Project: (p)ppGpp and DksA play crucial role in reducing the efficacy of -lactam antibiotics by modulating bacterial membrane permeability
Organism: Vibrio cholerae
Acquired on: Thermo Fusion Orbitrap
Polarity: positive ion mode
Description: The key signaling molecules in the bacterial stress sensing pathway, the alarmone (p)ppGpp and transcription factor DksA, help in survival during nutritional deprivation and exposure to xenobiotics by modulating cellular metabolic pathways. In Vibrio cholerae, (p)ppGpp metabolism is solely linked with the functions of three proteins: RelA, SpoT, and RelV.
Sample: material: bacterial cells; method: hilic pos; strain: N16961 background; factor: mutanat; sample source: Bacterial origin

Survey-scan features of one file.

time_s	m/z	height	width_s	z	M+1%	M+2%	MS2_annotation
52	603.404	3.8e5	5	-	-	-
52	371.106	1.6e5	5	-	-	-
54	504.324	2.7e6	7	1	30	5
54	492.324	1.4e6	7	1	30	5	C28H47NO4P+
54	545.350	6.9e5	7	-	-	-
54	475.297	4.7e5	7	1	30	-	C28H44O4P+
54	532.354	2.9e5	7	-	-	-
54	343.074	2.8e5	7	-	-	-
54	525.252	2.7e5	7	-	-	-
54	533.350	2.5e5	7	-	-	-	C30H50N2O4P+
54	444.299	1.9e5	5	-	-	-
54	364.342	1.7e5	7	1	23	-
54	487.297	1.7e5	7	1	27	-
54	417.126	1.6e5	7	-	-	-
54	403.111	1.6e5	7	-	-	-
54	513.253	1.5e5	7	-	-	-
54	437.197	1.5e5	9	-	-	-
54	389.095	6.8e4	7	-	-	-
54	327.100	6.3e4	7	-	-	-
54	676.491	6.1e4	5	-	-	-
56	460.294	6.2e5	7	1	21	-
56	336.311	4.9e5	7	1	19	-
56	416.268	4.5e5	7	-	-	-
56	785.472	4.4e5	9	1	45	7
56	380.337	3.6e5	7	-	-	-
56	424.364	2.8e5	7	1	24	-
56	468.390	2.2e5	7	-	-	-
56	488.325	2.1e5	9	-	-	-
56	481.224	2.1e5	7	-	-	-
56	319.284	1.3e5	11	1	20	-
56	548.347	1.3e5	7	-	-	-
56	732.518	1.3e5	7	-	-	-
56	512.416	1.0e5	7	-	-	-
56	357.240	7.1e4	9	-	-	-
56	401.267	6.6e4	9	-	-	-
56	576.378	6.2e4	9	-	-	-
56	539.276	6.1e4	9	-	-	-
58	764.543	5.9e6	9	1	44	11	PG 34:2, C40H75O10P [M+NH4]+
58	759.457	6.2e5	11	1	42	-
58	792.574	2.6e5	7	-	-	-	C42H79O10P [M+NH4]+
58	757.441	2.5e5	11	1	41	-
58	748.519	1.9e5	5	-	-	-
58	577.520	1.3e5	7	1	50	-
58	592.373	9.1e4	7	-	-	-
58	778.561	8.6e4	7	-	-	-
58	636.400	6.5e4	7	-	-	-
58	706.504	6.2e4	9	-	-	-
59	738.530	1.1e7	7	1	41	10	PG 32:1, C38H73O10P [M+NH4]+
59	736.514	4.2e6	7	1	42	-	PG 32:2, C38H71O10P [M+NH4]+
59	549.489	3.9e6	7	1	38	7	C35H65O4+
59	575.504	1.5e6	9	1	40	8
59	547.473	1.3e6	7	1	38	-
59	712.512	1.1e6	7	1	39	9
59	721.502	9.8e5	9	1	42	10	C38H73O10P [M+H]+
59	523.473	7.1e5	7	1	35	7	C33H63O4+
59	710.496	6.6e5	7	1	39	-	C36H69O10P [M+NH4]+
59	521.457	3.4e5	7	1	41	-	C33H61O4+
59	719.485	3.1e5	7	1	45	-
59	695.487	1.5e5	7	1	43	-
59	779.557	1.2e5	11	1	53	-
59	733.443	8.6e4	9	1	46	-
59	708.486	6.3e4	16	-	-	-
61	680.480	2.4e5	7	1	46	-
61	663.455	1.2e5	5	-	-	-
63	543.343	2.8e5	7	-	-	-
65	502.316	1.2e6	7	1	30	-	C29H44NO6+
65	392.255	6.6e5	7	-	-	-
65	409.281	4.5e5	9	1	21	-	C21H37N4O4+
65	523.246	4.4e5	7	1	32	-
65	485.290	3.8e5	7	1	30	-	C29H41O6+
65	427.247	3.0e5	9	1	20	27
65	391.223	2.3e5	9	-	-	-
65	395.366	2.3e5	7	-	-	-
65	364.342	1.8e5	7	-	-	-
65	512.504	7.9e4	7	-	-	-
65	429.297	7.6e4	5	-	-	-
66	393.286	2.0e8	7	1	22	2
66	768.538	4.3e7	7	1	48	12
66	376.260	4.1e7	7	1	22	2	C21H34N3O3+
66	414.215	5.4e6	11	1	21	17
66	751.511	4.3e6	7	1	45	12
66	789.467	4.0e6	7	1	45	10
66	434.313	2.3e6	9	1	25	3	C23H40N5O3+
66	540.447	1.4e6	7	1	28	-
66	584.473	1.4e6	7	1	31	-
66	496.421	1.3e6	7	1	27	-
66	468.389	9.3e5	7	1	23	-
66	452.395	8.9e5	7	1	20	-
66	424.363	7.8e5	7	1	22	-
66	408.368	3.8e5	7	1	21	-
66	380.337	3.7e5	7	1	25	-
66	561.376	3.5e5	7	-	-	-
66	605.402	3.2e5	5	-	-	-
66	773.493	3.2e5	7	1	38	-
66	517.350	3.1e5	7	-	-	-
66	398.241	2.7e5	11	1	27	-
66	518.311	2.1e5	7	-	-	-
66	473.324	2.1e5	7	-	-	-
66	809.564	2.1e5	7	1	45	-
66	445.293	1.9e5	9	-	-	-
66	539.240	1.6e5	7	-	-	-
66	796.569	1.5e5	7	1	43	-
66	784.533	1.5e5	7	-	-	-
66	499.269	1.4e5	9	-	-	-
66	407.301	1.4e5	7	-	-	-
66	477.343	1.4e5	7	-	-	-
66	802.500	1.3e5	7	-	-	-
66	353.196	1.2e5	9	-	-	-
66	361.236	1.1e5	7	-	-	-
66	501.285	1.0e5	7	-	-	-
66	291.194	1.0e5	7	-	-	-
66	363.310	9.4e4	5	-	-	-
66	401.267	8.9e4	7	-	-	-
66	391.342	6.2e4	11	-	-	-
68	432.238	4.7e6	7	1	24	3
68	453.167	3.3e6	7	1	25	-
68	415.211	2.6e6	7	1	37	6
68	421.317	1.2e6	9	1	25	4
68	628.499	1.1e6	7	1	33	-	C32H70NO10+
68	512.416	1.0e6	7	1	27	-
68	556.442	9.5e5	7	1	31	-
68	672.525	9.2e5	7	1	38	-
68	600.468	8.6e5	7	1	36	-	Polidocanol, C30H62O10 [M+NH4]+
68	644.494	7.2e5	5	1	29	-
68	716.552	6.9e5	7	1	42	-
68	760.578	4.8e5	9	-	-	-
68	688.520	4.7e5	5	-	-	-
68	449.349	4.1e5	11	1	26	-
68	804.604	2.9e5	5	-	-	-
68	732.547	2.8e5	5	-	-	-
68	272.258	2.6e5	7	1	17	-
68	649.429	2.6e5	7	-	-	-
68	533.345	2.4e5	7	-	-	-
68	577.371	2.3e5	7	-	-	-
68	489.319	2.3e5	7	1	29	-
68	693.455	2.2e5	7	-	-	-
68	517.279	2.1e5	7	-	-	-
68	848.630	1.9e5	5	-	-	-
68	737.481	1.8e5	7	-	-	-
68	549.416	1.7e5	5	-	-	-
68	555.236	1.2e5	7	-	-	-
68	472.363	1.1e5	7	-	-	-
68	664.463	9.0e4	9	-	-	-
68	300.290	8.9e4	7	-	-	-
68	534.306	8.9e4	5	-	-	-
68	515.263	6.6e4	7	-	-	-
68	393.388	5.9e4	7	-	-	-
70	473.265	1.8e6	9	1	28	-
70	460.269	4.1e5	5	-	-	-	C26H38NO6+
70	681.494	3.7e5	5	2	67	-
70	659.481	3.5e5	5	2	80	-
70	725.520	3.3e5	7	2	81	-
70	703.507	3.3e5	5	2	65	-
70	637.468	2.8e5	7	2	82	-
70	645.466	2.6e5	7	2	77	-
70	615.455	2.6e5	7	2	75	-
70	747.534	2.6e5	7	1	48	-
70	623.452	2.4e5	5	2	85	-
70	593.442	2.2e5	7	2	56	-
70	601.439	2.2e5	5	2	75	-
70	571.429	2.1e5	7	2	57	-
70	526.410	1.6e5	7	-	-	-
70	499.371	1.5e5	5	-	-	-
70	455.345	1.5e5	7	-	-	-
70	448.233	1.2e5	5	-	-	-
70	263.081	1.1e5	7	-	-	-
70	513.387	9.7e4	7	-	-	-
70	669.946	9.0e4	5	-	-	-
70	521.385	8.4e4	5	-	-	-
70	563.265	8.2e4	7	-	-	-
70	535.902	7.8e4	7	-	-	-
70	735.985	7.6e4	5	2	87	-
70	463.343	7.5e4	11	-	-	-
70	713.972	7.4e4	5	-	-	-
70	533.274	6.2e4	7	-	-	-
72	667.479	1.9e5	7	2	122	-
72	733.518	1.5e5	7	2	82	-
72	711.505	1.5e5	11	-	-	-
72	770.049	1.4e5	9	-	-	-
72	689.993	1.4e5	7	-	-	-
72	533.718	1.2e5	7	3	82	-
72	311.258	1.2e5	7	-	-	-
72	511.303	1.2e5	7	-	-	-
72	792.062	1.0e5	7	2	52	-
72	447.201	8.5e4	7	-	-	-
72	509.699	6.2e4	7	3	73	-
74	485.287	3.6e5	7	-	-	-	C22H46O9P+
74	483.272	2.7e5	7	1	22	-	C22H43O9P [M+H]+
74	467.277	2.5e5	7	1	24	-
74	577.744	1.7e5	7	3	88	-
74	592.420	1.6e5	7	3	94	-
74	563.069	1.5e5	7	3	89	-
74	465.261	1.5e5	7	-	-	-
74	548.393	1.5e5	7	3	91	-
74	755.531	1.3e5	7	2	82	-
74	553.725	1.3e5	5	3	86	-
74	607.095	1.2e5	7	3	101	-
74	539.050	1.2e5	7	3	82	-
74	568.400	1.2e5	7	3	101	-
74	524.374	1.2e5	7	3	71	-
74	777.545	1.0e5	7	2	76	-
74	799.558	9.8e4	7	-	-	-
74	813.573	9.7e4	7	2	90	-
74	835.586	9.2e4	7	2	83	-
74	636.446	8.9e4	7	3	103	-
74	521.228	6.9e4	7	-	-	-
74	821.571	6.8e4	5	-	-	-
74	857.599	5.9e4	7	2	115	-
75	501.353	1.4e5	7	-	-	-
75	621.770	1.2e5	7	3	83	-
75	583.076	1.1e5	7	3	109	-
75	597.751	9.7e4	7	3	88	-
75	112.896	9.5e4	12	-	-	-
75	345.131	8.5e4	7	-	-	-
75	612.427	7.3e4	7	-	-	-
75	651.121	6.5e4	7	3	100	-
77	316.212	5.1e5	7	-	-	-	C16H30NO5+
77	332.280	1.2e5	5	-	-	-	C18H38NO4+
77	529.384	7.1e4	7	-	-	-
79	716.523	4.7e6	7	1	44	9	PE 34:2, C39H74NO8P [M+H]+
79	754.478	3.0e5	5	1	39	-
81	690.507	6.7e6	7	1	39	9
81	688.491	6.6e6	7	1	42	-
81	290.269	6.3e6	5	1	17	-	C16H36NO3+
81	662.476	1.9e6	7	1	38	-
81	272.259	8.7e5	5	1	16	-	C16H34NO2+
81	485.359	7.4e5	7	1	28	-	C26H49N2O6+
81	243.183	5.6e5	9	2	26	-
81	726.447	4.2e5	7	1	39	-
81	660.460	4.2e5	5	1	39	-	PE 30:2, C35H66NO8P [M+H]+
81	300.290	4.0e5	5	-	-	-	C18H38NO2+
81	728.463	3.9e5	7	1	40	-
81	351.249	3.3e5	5	-	-	-
81	664.493	2.3e5	9	1	49	-	PE 30:0, C35H70NO8P [M+H]+
81	634.444	1.9e5	5	1	35	-
81	330.311	1.3e5	7	-	-	-
81	700.432	1.1e5	7	1	36	-
81	636.460	1.1e5	7	-	-	-
81	244.191	7.7e4	5	-	-	-
81	748.512	7.6e4	11	1	47	-
81	758.497	6.4e4	9	-	-	-
82	304.300	6.1e7	5	1	22	2	C21H38N [M]+
82	332.331	2.6e7	5	1	24	3	C23H42N [M]+
82	302.306	3.3e6	7	1	20	-
82	452.277	2.7e6	5	1	21	-	LPE 16:1, C21H42NO7P [M+H]+
82	454.293	1.9e6	5	1	23	3
82	330.337	1.7e6	5	1	18	-	C20H44NO2+
82	480.308	1.3e6	5	1	26	3	LPE 18:1, C23H46NO7P [M+H]+
82	399.358	8.1e5	5	-	-	-
82	318.300	7.7e5	7	1	18	7
82	427.390	4.9e5	7	1	28	-
82	356.352	4.5e5	7	1	24	-
82	371.327	4.0e5	5	-	-	-	Myristamidopropyl betaine, C21H43N2O3 [M]+
82	343.296	3.7e5	5	-	-	-	Lauramidopropyl betaine, C19H39N2O3 [M]+
82	358.368	3.2e5	7	1	25	92
82	426.262	2.6e5	7	1	20	-
82	346.332	2.5e5	7	1	23	-
82	364.261	1.9e5	5	-	-	-
82	628.383	1.6e5	7	2	46	-
82	318.316	1.5e5	5	-	-	-
82	706.502	1.4e5	7	1	35	-
82	581.240	1.4e5	5	-	-	-
82	704.486	1.3e5	7	1	43	-
82	374.363	1.3e5	7	-	-	-
82	521.335	1.1e5	7	-	-	-
82	286.310	1.1e5	7	-	-	-
82	564.359	1.0e5	5	-	-	-
82	520.333	9.9e4	7	-	-	-
82	732.518	9.4e4	7	-	-	-
82	678.471	9.2e4	7	-	-	-
82	437.314	8.7e4	5	-	-	-
82	476.307	8.4e4	7	-	-	-
82	432.280	8.1e4	7	-	-	-
82	583.255	7.9e4	5	-	-	-
82	608.385	7.8e4	9	-	-	-
82	288.290	7.7e4	7	-	-	-
82	716.937	6.7e4	7	-	-	-
82	648.381	6.6e4	5	-	-	-
82	262.238	6.1e4	12	-	-	-
82	652.412	6.0e4	7	-	-	-
82	334.295	5.9e4	5	-	-	-
84	274.274	1.0e7	7	1	17	1
84	246.243	9.1e5	7	1	17	-	C14H32NO2+
84	284.331	3.9e5	7	1	20	-	C19H42N+
84	256.300	2.9e5	7	-	-	-
84	306.264	2.7e5	7	1	15	-
84	372.244	2.1e5	7	1	35	-
84	679.552	1.6e5	7	1	42	-
84	490.233	1.5e5	7	-	-	-
84	650.396	1.2e5	7	2	66	-
84	584.356	1.1e5	7	2	72	-
84	492.249	1.0e5	7	-	-	-
84	606.370	1.0e5	9	2	60	-
84	672.409	9.3e4	7	2	85	-
84	562.343	8.9e4	9	2	51	-
84	694.422	8.4e4	7	2	82	-
84	518.264	6.3e4	7	-	-	-
84	314.342	5.9e4	9	-	-	-
86	230.248	1.5e5	7	1	15	-
88	434.313	2.7e5	11	-	-	-
88	140.002	6.2e4	23	-	-	-
90	227.175	9.0e4	16	-	-	-	C12H23N2O2+
90	181.028	5.9e4	21	-	-	-
91	298.097	3.2e5	25	-	-	-	5'-methylthioadenosine, C11H15N5O3S [M+H]+
93	123.055	2.3e6	16	1	7	-	Nicotinamide, C6H6N2O [M+H]+
93	136.940	1.4e5	21	-	-	-
93	114.893	8.3e4	21	-	-	-
97	112.896	2.4e5	23	-	-	-
102	79.021	1.8e5	14	-	-	-
104	775.855	7.9e4	7	-	-	-
104	773.858	6.6e4	7	-	-	-
106	754.926	1.4e5	9	-	-	-
106	756.923	1.2e5	9	-	-	-
106	752.929	1.0e5	11	-	-	-
106	777.852	6.9e4	7	-	-	-
106	758.920	6.9e4	9	-	-	-
111	311.099	1.2e5	21	1	15	-	C12H15N4O6+
111	168.066	7.8e4	12	1	7	-	C8H10NO3+
116	358.980	6.4e4	115	-	-	-
120	218.212	5.5e5	34	1	12	-
121	739.988	7.7e4	44	1	5	39
123	332.331	1.1e6	11	1	24	3	C23H42N [M]+
123	733.996	3.6e5	44	-	-	-
123	730.002	1.5e5	44	-	-	-
123	480.309	7.6e4	14	1	25	-
127	454.293	1.1e5	14	1	25	-	LPE 16:0, C21H44NO7P [M+H]+
129	452.277	1.3e5	18	1	22	-	LPE 16:1, C21H42NO7P [M+H]+
130	304.300	2.5e6	12	1	23	3	C21H38N [M]+
137	336.053	2.5e5	28	-	-	-
137	551.062	1.8e5	28	-	-	-
137	497.060	1.4e5	32	1	15	-
139	713.067	4.2e6	30	1	9	79
139	709.073	1.8e6	32	1	8	-
139	338.050	5.2e5	28	-	-	-
139	285.047	4.9e5	28	-	-	-
139	707.076	4.4e5	30	1	6	-
139	340.047	4.3e5	28	-	-	-
139	552.060	3.3e5	28	-	-	-
139	283.050	3.1e5	28	-	-	-
139	287.044	3.0e5	28	-	-	-
139	553.059	2.7e5	28	-	-	-
139	554.057	2.7e5	26	1	53	40
139	177.044	2.1e5	26	-	-	-
139	179.041	2.1e5	26	-	-	-
139	393.051	1.9e5	28	-	-	-
139	499.057	1.8e5	28	1	12	76
139	391.054	1.8e5	28	-	-	-
139	342.044	1.7e5	26	-	-	-
139	444.057	1.6e5	28	1	26	-
139	550.063	1.5e5	26	-	-	-
139	289.041	9.5e4	28	-	-	-
139	658.067	9.4e4	32	1	13	109
139	876.071	9.3e4	23	1	65	40
139	662.061	7.9e4	30	1	9	48
139	871.078	7.6e4	25	-	-	-
139	389.056	7.5e4	30	-	-	-
139	723.052	6.9e4	30	-	-	-
139	603.066	6.3e4	34	1	55	-
139	232.044	6.1e4	28	-	-	-
141	711.070	3.7e6	32	1	8	-
141	717.061	1.9e6	32	1	6	44
141	721.055	2.6e5	30	-	-	-
141	716.061	2.2e5	30	-	-	-
141	446.054	1.9e5	28	1	17	62
141	873.075	1.6e5	23	1	84	82
141	872.077	1.3e5	25	-	-	-
141	605.064	1.2e5	32	1	59	107
141	395.048	8.6e4	30	-	-	-
141	609.058	7.4e4	30	-	-	-
141	181.038	6.9e4	28	-	-	-
141	503.051	6.3e4	30	-	-	-
144	735.993	3.0e5	44	-	-	-
144	731.999	2.9e5	44	-	-	-
144	737.990	1.7e5	44	-	-	-
144	434.313	9.3e4	16	1	26	-
146	754.926	1.0e5	11	1	8	85
148	124.039	2.8e6	9	1	6	-	C6H6NO2+
148	326.110	7.9e5	25	1	12	-
148	231.170	9.2e4	9	-	-	-	C11H23N2O3+
148	752.929	8.2e4	11	-	-	-
148	256.300	6.5e4	9	1	22	-
148	777.852	6.4e4	11	-	-	-
150	136.062	4.6e5	14	1	6	-	C5H6N5+
150	364.065	2.1e5	25	-	-	-
150	775.855	6.6e4	11	-	-	-
153	273.084	1.4e5	14	1	10	-	C10H9N8O2+
153	272.100	7.8e4	11	1	13	-
155	137.046	3.8e6	18	1	6	-
155	159.028	1.6e5	16	1	6	-
155	372.244	8.3e4	9	1	27	-	C25H30N3+
155	311.040	7.0e4	14	1	14	-
157	175.002	1.2e6	16	1	6	8
160	404.143	7.5e4	14	1	20	-
166	268.104	2.1e6	19	1	12	-	C10H14N5O4+
169	246.206	7.1e4	19	-	-	-
171	74.097	8.1e4	197	-	-	-
178	314.064	1.9e6	7	1	12	7
178	276.108	1.7e6	7	1	11	-	C11H18NO7+
178	298.090	3.3e5	7	1	13	-
178	334.161	2.7e5	7	1	13	-
